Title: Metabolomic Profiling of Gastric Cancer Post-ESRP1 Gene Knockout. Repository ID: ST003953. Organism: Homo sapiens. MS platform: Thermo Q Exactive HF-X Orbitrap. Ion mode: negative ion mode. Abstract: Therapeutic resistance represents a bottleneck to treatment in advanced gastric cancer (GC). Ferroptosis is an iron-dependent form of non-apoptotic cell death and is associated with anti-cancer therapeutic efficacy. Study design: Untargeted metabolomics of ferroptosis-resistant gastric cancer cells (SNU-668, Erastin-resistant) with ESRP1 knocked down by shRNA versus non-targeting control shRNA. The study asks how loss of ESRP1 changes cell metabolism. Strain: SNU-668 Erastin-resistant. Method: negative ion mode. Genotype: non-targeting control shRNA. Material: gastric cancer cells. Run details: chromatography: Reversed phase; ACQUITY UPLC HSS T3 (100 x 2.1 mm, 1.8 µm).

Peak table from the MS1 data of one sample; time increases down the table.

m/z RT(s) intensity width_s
196.8942 43 4.4e5 9
304.9894 43 3.7e5 8
213.8887 43 1.9e6 11
224.9568 43 8.3e5 16
147.9855 43 5.4e5 15
90.9872 43 5.1e5 9
215.8858 44 1.2e6 11
404.0136 44 1.3e6 3
466.0144 44 6.9e5 2
406.0114 44 5.2e5 2
228.0987 44 2.8e5 6
243.9679 44 2.6e6 11
347.0396 44 2.2e6 3
384.0321 44 1.7e6 4
663.0838 44 1.7e6 5
420.0089 44 1.3e6 3
258.9966 44 6.2e5 10
444.0325 44 5.9e5 2
115.0198 44 5.1e5 10
588.0740 44 4.8e5 5
460.0270 44 4.3e5 3
238.9991 44 4.0e5 9
282.9156 44 2.8e5 11
179.0554 45 2.0e6 8
272.0893 45 1.8e6 6
580.0292 45 1.1e6 10
482.0088 45 9.3e5 2
685.0665 45 8.7e5 4
231.9991 45 7.2e5 4
400.0057 45 6.3e5 3
422.0061 45 5.0e5 2
622.9899 45 4.5e5 12
293.9997 45 4.4e5 7
291.0571 45 3.8e5 6
178.9197 45 3.7e5 12
441.9905 45 3.7e5 4
126.0035 45 3.3e5 3
233.9962 45 3.2e5 3
188.9489 45 2.9e5 11
286.0546 45 2.8e5 2
